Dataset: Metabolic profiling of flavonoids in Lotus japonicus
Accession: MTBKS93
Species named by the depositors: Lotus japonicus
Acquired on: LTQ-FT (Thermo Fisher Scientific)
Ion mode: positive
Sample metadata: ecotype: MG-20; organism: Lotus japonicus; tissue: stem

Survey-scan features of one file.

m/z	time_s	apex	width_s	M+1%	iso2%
231.1338	755	1.2e4	36	-	-
484.0693	755	9.0e3	42	-	-
360.1503	755	8.5e3	94	-	-
349.9922	755	7.2e3	27	-	-
419.6995	755	6.2e3	31	57	-
319.0510	755	5.5e3	46	-	-
324.2071	755	5.5e3	58	-	-
419.7043	763	1.5e4	31	45	-
1232.7920	763	1.2e4	30	-	-
1121.7326	763	7.0e3	62	-	-
280.9193	763	6.3e3	74	-	-
818.9834	763	6.3e3	33	-	-
374.8981	763	6.2e3	249	-	-
816.9855	766	1.1e4	37	-	-
821.9078	766	7.8e3	19	-	-
235.1804	769	2.2e4	30	-	-
379.0386	769	1.5e4	77	-	-
360.0777	769	8.1e3	33	-	-
250.2094	769	7.1e3	54	-	-
378.0302	773	1.6e4	14	-	-
382.0291	773	5.2e3	22	-	-
814.9880	777	1.4e4	41	-	-
335.0286	777	1.1e4	50	-	-
321.0398	777	7.9e3	42	-	-
551.3438	777	7.4e3	94	-	-
483.0582	777	6.0e3	33	-	-
559.3696	777	5.9e3	49	-	-
1119.6834	781	9.6e3	146	-	-
704.2245	781	6.8e3	19	-	-
304.6408	785	2.0e4	74	41	-
1174.7844	785	8.3e3	58	-	-
1146.7113	785	7.3e3	43	-	-
367.2295	785	5.6e3	147	57	-
377.0415	788	1.6e4	78	-	-
550.8420	788	1.2e4	224	29	-
1124.6095	788	7.3e3	23	-	-
573.3778	788	6.1e3	69	-	-
551.3362	788	5.2e3	55	-	-
203.0951	788	4.7e3	26	-	-
391.2845	792	7.6e3	53	-	-
224.1854	792	4.1e3	23	-	-
280.9195	796	5.7e3	55	-	-
203.0951	796	3.9e3	44	-	-
294.2638	804	1.4e4	16	-	-
1142.6601	804	1.2e4	63	-	-
1140.6117	804	1.1e4	240	-	-
380.3007	804	1.1e4	24	-	-
1123.7422	804	6.8e3	63	67	-
270.1545	804	5.5e3	32	-	-
367.2383	804	4.4e3	114	-	-
821.4063	808	9.8e3	100	-	-
207.1589	808	5.5e3	51	-	-
271.1879	816	2.4e4	40	-	-
627.1754	816	9.6e3	28	-	-
671.2011	816	8.5e3	40	-	-
609.2589	816	4.5e3	151	-	-
377.0416	820	1.5e4	31	-	-
275.1101	820	7.9e3	32	-	-
207.1590	820	6.8e3	46	-	-
224.1854	820	6.2e3	46	-	-
309.9978	820	4.6e3	32	-	-
281.1711	820	4.4e3	54	-	-
666.2452	824	6.6e3	62	-	-
266.2326	828	2.5e4	126	-	-
294.2638	828	1.7e4	24	-	-
818.4131	832	5.4e3	30	-	-
305.1443	832	4.8e3	77	-	-
235.1803	836	1.0e4	15	-	-
324.2069	836	4.9e3	22	-	-
294.2636	839	1.2e4	11	-	-
405.4541	839	5.7e3	91	-	-
552.3554	843	6.5e3	97	-	-
376.0331	850	1.3e4	39	-	-
1123.8025	850	3.6e3	50	-	-
1124.7428	854	5.1e3	32	-	-
642.1946	858	1.4e4	28	-	-
405.4590	858	9.2e3	135	-	-
1141.6115	858	4.0e3	23	-	-
321.0954	862	9.7e3	23	-	-
250.2094	862	8.0e3	36	-	-
679.1384	862	6.8e3	20	-	-
287.1620	862	6.1e3	158	-	-
271.1879	866	2.7e4	70	15	-
378.0304	866	1.2e4	58	-	-
374.8914	866	8.2e3	94	-	-
280.9193	866	5.6e3	142	-	-
1126.6436	866	5.6e3	70	-	-
305.1390	866	3.5e3	24	-	-
266.2325	870	2.8e4	46	-	-
224.1855	870	6.9e3	86	-	-
1101.6251	870	4.2e3	28	-	-
235.1805	874	1.7e4	71	-	-
405.2082	878	1.3e4	198	-	-
374.5652	882	1.0e4	187	-	-
275.1100	882	6.0e3	24	-	-
207.1591	886	7.5e3	71	-	-
561.8578	886	3.7e3	139	-	-
367.2377	890	4.0e3	32	-	-
284.0988	894	1.2e4	36	-	-
679.1395	894	7.7e3	16	-	-
1110.6679	894	5.6e3	68	-	-
1139.5754	894	3.5e3	19	-	-
383.1451	898	1.8e4	27	-	-
641.1769	898	9.6e3	19	-	-
613.3211	898	8.2e3	48	-	-
320.5968	898	6.2e3	44	-	-
559.8559	898	3.0e3	28	-	-
284.1604	902	2.1e4	24	-	-
663.1726	902	1.3e4	16	-	-
321.0955	902	1.2e4	23	-	-
569.8176	902	4.8e3	43	-	-
250.2092	905	1.0e4	48	-	-
381.0361	905	6.0e3	51	-	-
294.2639	909	1.8e4	43	-	-
811.3956	909	7.3e3	87	-	-
1146.7087	909	4.2e3	55	-	-
1124.7444	913	5.1e3	35	-	-
203.0951	917	4.4e3	59	-	-
224.1855	921	7.9e3	36	-	-
235.1804	929	1.6e4	20	-	-
378.0305	929	1.3e4	146	-	-
821.9079	929	1.1e4	44	-	-
281.1712	929	4.6e3	98	-	-
275.4247	929	3.0e3	28	-	-
266.2325	933	2.7e4	16	21	-
294.2638	937	1.7e4	28	-	-
405.2517	937	1.6e4	25	-	-
1101.6272	937	5.7e3	40	-	-
405.7101	937	4.3e3	262	-	-
235.1804	942	1.8e4	20	-	-
405.4587	946	1.0e4	181	-	-
207.1591	950	8.4e3	20	-	-
381.0354	950	4.6e3	67	-	-
203.0947	950	3.3e3	41	-	-
305.1424	954	5.3e3	91	-	-
294.2638	962	1.8e4	27	-	-
1123.7409	962	8.5e3	164	-	-
559.3538	962	4.8e3	178	-	-
1125.6085	962	4.4e3	99	-	-
1102.6288	962	3.6e3	65	-	-
380.0323	966	2.7e4	75	-	-
573.3779	966	4.1e3	59	-	-
367.5645	966	3.3e3	35	-	-
304.6411	971	1.6e4	103	-	-
270.0949	971	1.2e4	19	-	-
559.8641	971	7.7e3	120	-	-
224.1854	971	4.7e3	23	-	-
271.1880	973	2.7e4	43	-	-
235.1804	973	2.2e4	31	-	-
265.1394	973	9.6e3	19	-	-
376.0332	977	1.4e4	60	-	-
821.4064	977	1.2e4	205	-	-
374.8953	977	6.3e3	32	-	-
1146.7109	985	5.7e3	133	79	-
272.1912	989	6.9e3	155	-	-
224.1856	989	5.8e3	43	-	-
281.1723	993	2.7e3	34	-	-
1188.8006	998	2.4e4	20	65	-
336.3104	998	1.8e4	16	-	-
280.9203	998	5.6e3	196	-	-
271.1880	1002	2.7e4	24	-	-
818.9149	1002	6.1e3	27	-	-
1101.6250	1002	5.2e3	98	-	-
367.2289	1002	4.6e3	75	-	-
1141.6165	1005	3.1e3	19	-	-
360.1766	1009	1.9e4	27	-	-
551.8548	1012	1.5e4	32	-	-
540.6126	1012	1.5e4	40	-	-
405.2104	1012	1.3e4	51	-	-
550.8420	1016	1.5e4	581	36	-
609.2586	1016	6.0e3	28	-	-
267.2360	1016	5.5e3	103	-	-
374.1083	1020	2.1e4	16	-	-
367.5696	1020	2.7e3	36	-	-
405.2035	1024	7.8e3	398	-	-
324.2071	1024	4.4e3	24	-	-
235.1804	1028	2.0e4	16	-	-
305.1447	1028	3.4e3	36	-	-
250.2094	1032	9.2e3	68	-	-
559.3685	1032	6.1e3	32	-	-
270.1406	1032	3.6e3	63	-	-
1101.7701	1032	3.3e3	28	-	-
405.2080	1036	1.5e4	204	-	-
377.0415	1036	1.4e4	110	-	-
1087.6810	1036	6.8e3	95	-	-
812.4200	1040	6.4e3	44	-	-
305.1426	1040	5.9e3	101	-	-
236.1836	1040	4.6e3	66	-	-
405.4623	1044	5.9e3	43	-	-
386.1658	1048	5.7e3	24	-	-
281.1703	1048	4.8e3	117	-	-
609.2585	1048	4.3e3	82	-	-
376.0333	1053	1.3e4	28	-	-
224.1858	1053	6.7e3	46	-	-
405.7091	1057	5.8e3	98	-	-
367.5641	1057	3.8e3	70	-	-
378.0302	1060	1.4e4	27	-	-
320.1343	1060	1.1e4	12	-	-
325.0895	1060	7.9e3	16	-	-
367.2379	1060	3.6e3	129	-	-
